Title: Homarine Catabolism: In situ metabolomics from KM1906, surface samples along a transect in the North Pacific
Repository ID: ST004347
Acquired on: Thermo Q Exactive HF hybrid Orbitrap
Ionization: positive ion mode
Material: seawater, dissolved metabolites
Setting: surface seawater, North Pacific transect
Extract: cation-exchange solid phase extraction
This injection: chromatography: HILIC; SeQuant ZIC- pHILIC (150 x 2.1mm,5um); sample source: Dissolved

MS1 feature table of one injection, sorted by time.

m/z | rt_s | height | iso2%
178.123 | 146 | 3.1e4 | -
112.087 | 146 | 3.0e4 | -
144.077 | 146 | 2.5e4 | -
164.034 | 147 | 9.6e4 | -
278.903 | 147 | 3.2e4 | -
151.112 | 147 | 2.2e4 | -
202.975 | 148 | 5.3e4 | -
73.065 | 148 | 2.8e4 | -
183.102 | 148 | 2.7e4 | -
288.113 | 148 | 2.6e4 | -
149.117 | 148 | 2.5e4 | -
221.105 | 148 | 2.3e4 | -
121.040 | 149 | 3.2e4 | -
88.051 | 149 | 3.1e4 | -
147.080 | 149 | 2.4e4 | -
226.211 | 149 | 2.1e4 | -
304.248 | 149 | 2.4e4 | -
75.094 | 149 | 2.0e4 | -
181.014 | 150 | 2.9e4 | -
384.145 | 150 | 1.7e4 | -
125.096 | 151 | 2.8e4 | -
139.087 | 151 | 2.3e4 | -
158.096 | 151 | 1.7e4 | -
96.056 | 152 | 2.8e4 | -
72.045 | 152 | 2.7e4 | -
233.186 | 152 | 2.5e4 | -
150.027 | 152 | 2.2e4 | -
163.039 | 153 | 1.0e5 | -
208.934 | 153 | 2.4e4 | -
361.252 | 153 | 2.3e4 | -
157.170 | 154 | 3.4e4 | -
210.066 | 154 | 2.5e4 | -
136.103 | 154 | 2.2e4 | -
207.040 | 154 | 2.1e4 | -
282.076 | 154 | 2.0e4 | -
162.033 | 155 | 4.7e4 | -
318.028 | 155 | 3.1e4 | -
148.112 | 155 | 2.9e4 | -
125.082 | 155 | 2.2e4 | -
169.086 | 155 | 2.0e4 | -
167.082 | 155 | 2.0e4 | -
264.077 | 155 | 1.8e4 | -
131.162 | 155 | 1.8e4 | -
172.039 | 156 | 3.9e4 | -
140.082 | 156 | 1.7e4 | -
84.081 | 157 | 2.9e4 | -
135.055 | 158 | 5.6e4 | -
251.223 | 158 | 2.4e4 | -
399.891 | 159 | 2.8e4 | -
208.181 | 159 | 2.3e4 | -
168.946 | 159 | 1.8e4 | -
216.095 | 160 | 4.3e4 | -
73.040 | 160 | 2.2e4 | -
185.071 | 160 | 2.2e4 | -
99.044 | 160 | 2.1e4 | -
208.170 | 160 | 1.9e4 | -
84.056 | 160 | 6.4e4 | -
124.097 | 160 | 4.8e4 | -
101.060 | 160 | 3.4e4 | -
179.064 | 160 | 3.3e4 | -
157.097 | 160 | 3.3e4 | -
183.168 | 160 | 2.8e4 | -
356.279 | 160 | 2.1e4 | -
183.113 | 160 | 2.1e4 | -
297.041 | 160 | 1.7e4 | -
126.128 | 160 | 1.7e4 | -
181.122 | 161 | 2.2e4 | -
137.107 | 161 | 2.0e4 | -
250.086 | 161 | 1.8e4 | -
184.097 | 161 | 1.7e4 | -
91.042 | 162 | 4.9e4 | -
316.942 | 162 | 3.0e4 | -
199.070 | 162 | 2.1e4 | -
144.081 | 162 | 2.0e4 | -
78.034 | 163 | 4.6e4 | -
186.952 | 163 | 3.4e4 | -
140.071 | 163 | 2.8e4 | -
123.117 | 163 | 2.7e4 | -
198.128 | 163 | 2.6e4 | -
382.877 | 163 | 1.9e4 | -
152.128 | 163 | 1.8e4 | -
151.087 | 163 | 1.7e4 | -
148.039 | 163 | 1.6e4 | -
342.107 | 164 | 5.6e4 | -
346.025 | 164 | 3.4e4 | -
141.102 | 164 | 2.7e4 | -
139.112 | 164 | 2.4e4 | -
150.091 | 164 | 2.2e4 | -
281.056 | 165 | 2.4e4 | -
95.019 | 165 | 2.0e4 | -
139.087 | 165 | 2.0e4 | -
182.117 | 165 | 1.7e4 | -
213.160 | 166 | 2.5e4 | -
116.053 | 166 | 2.0e4 | -
225.936 | 166 | 1.7e4 | -
213.077 | 167 | 3.3e4 | -
169.122 | 167 | 2.7e4 | -
60.058 | 167 | 2.2e4 | -
121.101 | 167 | 1.8e4 | -
302.305 | 167 | 1.8e4 | -
